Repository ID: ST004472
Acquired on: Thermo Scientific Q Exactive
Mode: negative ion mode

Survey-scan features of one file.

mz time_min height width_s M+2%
174.954 1.54 4.2e4 25 -
221.030 1.54 4.1e4 19 -
119.035 1.57 4.2e4 55 -
130.087 1.58 4.3e5 35 -
143.071 1.58 6.3e4 68 -
71.013 1.58 5.9e4 98 -
105.038 1.58 4.6e4 34 -
116.071 1.59 2.3e5 34 -
111.020 1.59 7.3e4 49 -
109.040 1.59 5.4e4 71 -
118.041 1.70 4.7e4 70 -
148.906 1.73 5.7e4 8 -
157.087 1.77 5.7e4 69 -
134.047 1.78 3.3e5 50 -
148.906 1.82 5.7e4 8 -
298.943 1.94 2.6e5 9 -
100.946 1.97 2.3e5 9 -
105.960 1.97 1.0e5 21 -
489.277 1.98 1.6e5 9 -
321.210 1.99 1.1e5 9 -
148.906 1.99 6.1e4 4 -
307.195 1.99 5.9e4 8 -
217.976 1.99 5.2e4 8 -
279.163 2.00 4.5e4 10 -
98.956 2.01 4.3e4 13 -
309.174 2.02 1.8e5 9 -
312.172 2.02 1.5e5 3 -
421.226 2.02 1.4e5 9 -
218.979 2.02 1.4e5 10 -
473.282 2.02 1.2e5 8 -
439.113 2.02 1.1e5 7 -
353.200 2.02 1.1e5 9 -
337.205 2.02 7.5e4 8 -
547.282 2.02 6.7e4 8 -
467.144 2.02 5.5e4 7 -
381.231 2.02 4.6e4 9 -
200.986 2.03 1.3e5 11 -
250.145 2.03 9.4e4 11 -
187.007 2.04 1.1e5 11 -
215.997 2.04 5.8e4 11 -
158.987 2.04 5.4e4 10 -
172.991 2.05 2.8e5 10 5
499.149 2.05 7.0e4 9 -
397.226 2.05 6.6e4 9 -
328.065 2.05 4.7e4 9 -
176.909 2.05 4.1e4 11 -
297.153 2.06 4.4e5 8 4
146.908 2.08 3.0e5 16 -
148.906 2.09 1.4e5 14 -
283.110 2.10 1.2e5 7 -
229.958 2.10 5.8e4 10 -
156.012 2.11 7.9e4 10 -
213.964 2.13 8.8e4 9 -
179.038 2.14 3.1e5 38 -
243.992 2.14 2.0e5 12 -
188.905 2.14 7.3e4 30 -
106.041 2.16 7.0e4 57 -
239.013 2.19 6.0e4 9 -
217.017 2.20 8.1e4 10 -
164.035 2.21 5.7e4 18 -
248.080 2.24 2.1e5 6 -
239.129 2.24 7.5e4 7 -
126.953 2.27 1.1e5 9 -
181.017 2.30 8.9e4 6 -
84.951 2.33 9.7e4 11 -
137.024 2.33 8.0e4 27 -
246.008 2.34 4.5e5 12 4
82.954 2.34 2.6e5 11 -
367.358 2.35 7.6e4 6 -
769.502 2.35 6.9e4 5 -
224.803 2.35 4.6e4 16 -
160.914 2.35 4.3e4 14 -
171.012 2.35 4.2e4 5 -
339.326 2.36 7.6e4 6 -
101.061 2.38 2.0e5 51 -
143.107 2.39 2.0e5 53 -
311.295 2.40 4.6e5 5 -
329.248 2.40 3.3e5 5 -
95.025 2.40 1.9e5 54 -
331.264 2.40 7.8e4 4 -
309.280 2.40 7.2e4 5 -
305.248 2.41 2.1e5 5 -
146.966 2.41 1.9e5 18 -
87.045 2.41 1.7e5 36 -
307.264 2.41 1.0e5 6 -
567.535 2.41 9.2e4 3 -
297.280 2.41 8.1e4 6 -
284.113 2.41 7.6e4 6 -
371.077 2.41 5.3e4 5 -
301.217 2.42 2.3e5 11 -
343.285 2.42 2.3e5 5 7
379.252 2.42 1.9e5 5 -
221.986 2.42 4.9e4 5 -
357.937 2.42 4.4e4 16 -
167.037 2.44 1.1e5 2 -
134.866 2.44 7.4e4 22 -
177.996 2.44 7.3e4 7 -
124.984 2.44 4.5e4 19 -
166.051 2.44 4.2e4 22 -
107.050 2.44 4.1e4 12 -
283.417 2.45 3.3e5 3 -
351.220 2.45 2.9e5 5 -
539.503 2.45 1.7e5 5 -
132.868 2.45 1.6e5 21 -
138.056 2.45 1.1e5 11 -
209.129 2.45 6.1e4 6 -
91.022 2.46 3.0e5 3 -
511.472 2.46 2.0e5 5 -
134.865 2.46 1.0e5 20 -
277.217 2.46 6.1e4 5 -
393.241 2.46 5.4e4 6 -
136.863 2.46 5.4e4 21 -
302.220 2.46 5.1e4 12 -
187.097 2.46 5.0e4 6 -
253.217 2.47 2.2e5 5 -
167.836 2.47 1.0e5 20 -
163.040 2.47 1.0e5 6 -
254.030 2.47 8.5e4 6 -
169.833 2.47 7.6e4 20 -
105.046 2.47 7.0e4 83 -
309.170 2.47 4.7e4 5 -
241.217 2.48 4.6e5 5 -
256.104 2.48 1.1e5 7 -
301.238 2.48 4.8e4 6 -
171.102 2.49 1.1e5 8 -
339.927 2.49 8.3e4 17 -
968.222 2.49 5.6e4 6 66
149.024 2.50 1.6e5 6 -
251.013 2.50 1.3e5 8 -
894.204 2.50 7.1e4 6 46
277.181 2.50 5.9e4 4 -
299.201 2.51 4.3e5 5 -
773.587 2.51 1.6e5 8 16
915.597 2.51 6.3e4 7 -
669.530 2.51 6.3e4 8 -
313.238 2.51 4.3e4 5 -
167.037 2.52 3.8e5 5 -
356.171 2.52 2.0e5 7 -
236.105 2.52 1.9e5 5 -
621.473 2.52 1.0e5 8 -
711.289 2.52 6.8e4 7 -
820.186 2.52 6.8e4 8 -
501.431 2.52 6.5e4 8 -
821.186 2.52 5.9e4 7 -
651.520 2.52 5.4e4 8 -
703.551 2.52 5.3e4 8 -
156.066 2.52 4.5e4 9 -
297.243 2.53 3.7e5 6 -
473.399 2.53 3.5e5 7 -
221.154 2.53 1.6e5 5 -
533.420 2.53 4.6e4 7 -
743.193 2.53 4.1e4 7 -
213.186 2.54 1.4e5 7 -
431.139 2.54 1.1e5 7 -
746.167 2.54 7.3e4 5 -
675.520 2.54 5.0e4 8 -
311.099 2.54 4.4e4 11 -
711.447 2.54 4.3e4 5 -
641.535 2.54 4.2e4 7 -
697.291 2.55 2.2e5 8 17
655.551 2.55 1.6e5 7 -
238.941 2.55 1.0e5 7 -
729.588 2.55 8.8e4 7 -
253.123 2.55 7.5e4 5 -
571.457 2.55 7.3e4 7 -
672.149 2.55 7.2e4 7 -
698.286 2.55 6.3e4 7 -
671.546 2.55 5.6e4 8 -
669.174 2.55 4.6e4 5 -
391.288 2.55 4.3e4 35 -
605.478 2.55 4.2e4 7 -
221.082 2.56 1.7e5 5 -
135.045 2.56 1.3e5 72 -
474.403 2.56 1.2e5 7 -
132.045 2.56 1.0e5 64 -
305.023 2.56 7.3e4 6 -
237.080 2.56 4.6e4 9 -
233.154 2.57 4.2e5 6 -
701.557 2.57 1.6e5 6 -
585.328 2.57 1.1e5 7 -
748.147 2.57 6.9e4 6 30
235.181 2.57 5.8e4 17 -
505.105 2.57 5.7e4 8 -
295.228 2.57 4.5e4 7 -
150.002 2.57 4.5e4 72 -
190.948 2.57 4.4e4 5 -
223.082 2.57 4.2e4 7 -
239.023 2.57 4.1e4 8 -
431.087 2.58 4.4e5 6 14
445.084 2.58 3.4e5 12 -
163.061 2.58 1.3e5 9 -
188.951 2.58 7.9e4 4 -
155.027 2.58 7.3e4 38 -
598.130 2.58 6.0e4 6 -
822.165 2.58 5.3e4 7 -
655.421 2.58 5.0e4 5 -
443.247 2.59 3.8e5 6 11
269.212 2.59 3.1e5 5 -
595.541 2.59 9.8e4 5 -
674.128 2.59 7.4e4 6 -
390.240 2.59 6.6e4 5 -
524.111 2.59 5.3e4 6 -
623.573 2.59 4.6e4 6 -
750.126 2.59 4.5e4 5 -
250.145 2.60 1.3e5 10 -
134.894 2.60 1.1e5 34 -
207.166 2.60 1.0e5 2 -
164.973 2.60 9.6e4 7 -
505.176 2.60 8.1e4 7 -
120.045 2.60 5.8e4 7 -
537.147 2.60 5.5e4 6 -
145.040 2.60 4.6e4 68 -
150.013 2.60 4.3e4 12 -
225.062 2.61 3.3e5 14 -
291.196 2.61 2.0e5 6 -
164.974 2.61 9.6e4 9 -
706.635 2.61 5.4e4 6 -
166.044 2.62 4.2e5 14 -
138.019 2.62 3.5e5 16 -
185.154 2.62 2.1e5 6 -
142.051 2.62 6.3e4 7 -
168.030 2.62 4.5e4 11 -
301.119 2.62 4.5e4 5 -
220.147 2.62 1.1e5 8 -
401.087 2.62 9.9e4 5 -
357.068 2.63 2.2e5 8 -
600.109 2.63 6.7e4 6 -
676.108 2.63 5.3e4 3 -
74.990 2.64 2.6e5 3 -
283.080 2.64 2.3e5 9 -
501.416 2.64 1.3e5 6 -
537.201 2.64 1.2e5 7 -
365.117 2.64 9.5e4 6 -
299.259 2.64 9.1e4 7 -
188.035 2.64 6.5e4 6 -
450.092 2.64 6.5e4 6 -
396.348 2.65 2.0e5 6 -
242.176 2.65 1.7e5 5 -
150.009 2.65 1.6e5 13 -
140.919 2.65 1.6e5 4 -
526.090 2.65 8.4e4 5 -
122.025 2.65 7.5e4 25 -
376.074 2.65 5.5e4 2 -
226.007 2.65 4.8e4 7 -
72.009 2.65 4.7e4 70 -
249.051 2.65 4.6e4 3 -
523.062 2.65 4.5e4 4 -
121.014 2.65 4.4e4 13 -
436.040 2.65 4.3e4 4 -
95.010 2.65 4.1e4 12 -
225.007 2.66 3.3e5 10 -
387.097 2.66 3.0e5 13 -
252.884 2.66 2.2e5 5 -
142.917 2.66 2.0e5 5 -
93.001 2.66 2.0e5 6 -
300.043 2.66 1.0e5 7 -
96.977 2.66 9.7e4 34 -
200.093 2.66 7.4e4 3 -
191.107 2.66 7.4e4 17 -
349.055 2.66 6.7e4 3 -
419.050 2.66 6.3e4 3 -
377.039 2.66 5.9e4 5 -
169.849 2.66 5.8e4 5 -
316.057 2.66 5.3e4 8 -
581.049 2.66 5.2e4 3 -
239.165 2.66 5.1e4 3 -
155.082 2.66 5.0e4 36 -
197.093 2.66 4.9e4 8 -
110.024 2.66 4.7e4 15 -
257.733 2.66 4.7e4 3 -
327.094 2.66 4.5e4 5 -
196.025 2.66 4.5e4 11 -
217.012 2.66 4.5e4 14 -
241.039 2.67 3.9e5 4 -
76.970 2.67 3.2e5 39 -
473.384 2.67 2.7e5 6 -
317.072 2.67 1.9e5 3 -
357.014 2.67 1.6e5 6 -
431.032 2.67 1.5e5 4 -
463.095 2.67 1.4e5 4 -
151.006 2.67 1.3e5 10 -
507.084 2.67 1.3e5 7 -
369.051 2.67 1.0e5 6 -
507.029 2.67 1.0e5 5 -
91.957 2.67 9.9e4 3 -
267.054 2.67 9.6e4 6 -
515.204 2.67 8.5e4 3 -
493.033 2.67 7.6e4 3 -
224.165 2.67 7.5e4 5 -
505.051 2.67 6.7e4 4 -
75.962 2.67 6.0e4 3 -
391.073 2.67 5.9e4 3 -
135.945 2.67 5.1e4 4 -
156.103 2.67 5.0e4 4 -
155.107 2.67 4.8e4 8 -
432.340 2.67 4.7e4 5 -
339.326 2.67 4.6e4 4 -
613.541 2.67 4.5e4 3 -
227.004 2.67 4.5e4 12 -
143.912 2.67 4.4e4 3 -
74.990 2.68 4.1e5 3 -
389.076 2.68 3.5e5 6 -
211.134 2.68 2.5e5 7 -
254.882 2.68 2.4e5 5 -
167.020 2.68 2.1e5 5 -
215.015 2.68 1.2e5 24 -
416.022 2.68 1.1e5 5 -
247.170 2.68 9.6e4 6 -
250.981 2.68 6.9e4 8 -
120.016 2.68 6.6e4 43 -
222.764 2.68 5.8e4 5 -
168.066 2.68 5.8e4 3 -
208.934 2.69 4.1e5 5 -
300.026 2.69 4.0e5 6 -
454.170 2.69 3.7e5 6 109
283.415 2.69 3.7e5 7 -
421.308 2.69 2.9e5 6 -
267.090 2.69 2.5e5 15 -
281.106 2.69 2.2e5 5 -
521.082 2.69 2.0e5 7 32
210.931 2.69 1.9e5 3 -
539.251 2.69 1.7e5 10 -
457.225 2.69 1.7e5 7 -
389.094 2.69 1.6e5 4 -
92.021 2.69 1.5e5 5 -
253.144 2.69 1.5e5 6 -
449.042 2.69 1.2e5 4 -
498.273 2.69 1.1e5 3 -
522.173 2.69 1.0e5 6 -
158.959 2.69 9.5e4 9 -
96.960 2.69 9.0e4 14 -
150.056 2.69 8.2e4 4 -
467.243 2.69 7.7e4 4 -
141.067 2.69 7.3e4 5 -
715.609 2.70 3.8e5 7 -
515.431 2.70 2.3e5 3 -
253.075 2.70 1.8e5 6 -
312.900 2.70 1.5e5 7 -
524.145 2.70 1.3e5 4 -
436.245 2.70 1.2e5 5 -
768.529 2.70 1.0e5 6 -
302.165 2.70 9.1e4 5 -
465.258 2.70 8.7e4 4 -
120.020 2.70 4.7e4 65 -
418.051 2.71 4.4e5 8 -
372.065 2.71 4.1e5 5 -
404.301 2.71 3.7e5 7 -
265.075 2.71 3.6e5 35 -
241.039 2.71 3.3e5 4 -
110.958 2.71 2.3e5 7 -
400.306 2.71 1.9e5 8 -
390.075 2.71 1.0e5 6 -
77.453 2.71 8.8e4 5 -
223.921 2.71 5.7e4 7 -
521.170 2.72 4.3e5 6 -
401.291 2.72 3.7e5 7 -
487.399 2.72 3.3e5 5 -
597.367 2.72 3.1e5 4 -
269.248 2.72 3.1e5 6 -
722.597 2.72 2.3e5 5 -
227.022 2.72 1.9e5 6 -
271.227 2.72 1.4e5 6 -
393.030 2.72 1.3e5 7 -
423.305 2.72 1.2e5 3 -
523.149 2.72 6.0e4 3 -
92.050 2.72 5.9e4 6 -
224.917 2.72 4.2e4 4 -
694.567 2.73 4.1e5 4 -
479.126 2.73 3.6e5 6 -
100.737 2.73 1.6e5 7 -
393.526 2.73 1.2e5 7 -
361.064 2.73 1.2e5 4 -
100.933 2.73 1.1e5 11 -
516.434 2.73 4.9e4 3 -
243.053 2.74 4.3e5 8 -
116.928 2.74 3.7e5 15 -
333.091 2.74 2.7e5 5 -
164.035 2.74 2.6e5 6 -
300.080 2.74 1.8e5 7 -
75.145 2.74 1.3e5 7 -
127.003 2.74 1.1e5 3 -
122.975 2.74 6.1e4 10 -
283.111 2.75 3.7e5 7 -
418.601 2.75 3.2e5 6 -
376.271 2.75 3.2e5 8 -
666.535 2.75 3.0e5 4 -
283.418 2.75 2.9e5 6 -
372.275 2.75 2.5e5 8 -
250.002 2.75 1.1e5 6 -
474.387 2.75 1.1e5 4 -
417.222 2.75 1.1e5 4 -
471.254 2.75 1.1e5 9 -
365.023 2.75 1.0e5 3 -
226.031 2.75 7.1e4 6 -
417.197 2.75 5.5e4 7 -
223.136 2.76 4.2e5 5 -
115.920 2.76 4.1e5 16 -
373.260 2.76 2.8e5 6 -
569.336 2.76 2.7e5 5 -
158.126 2.76 1.8e5 6 -
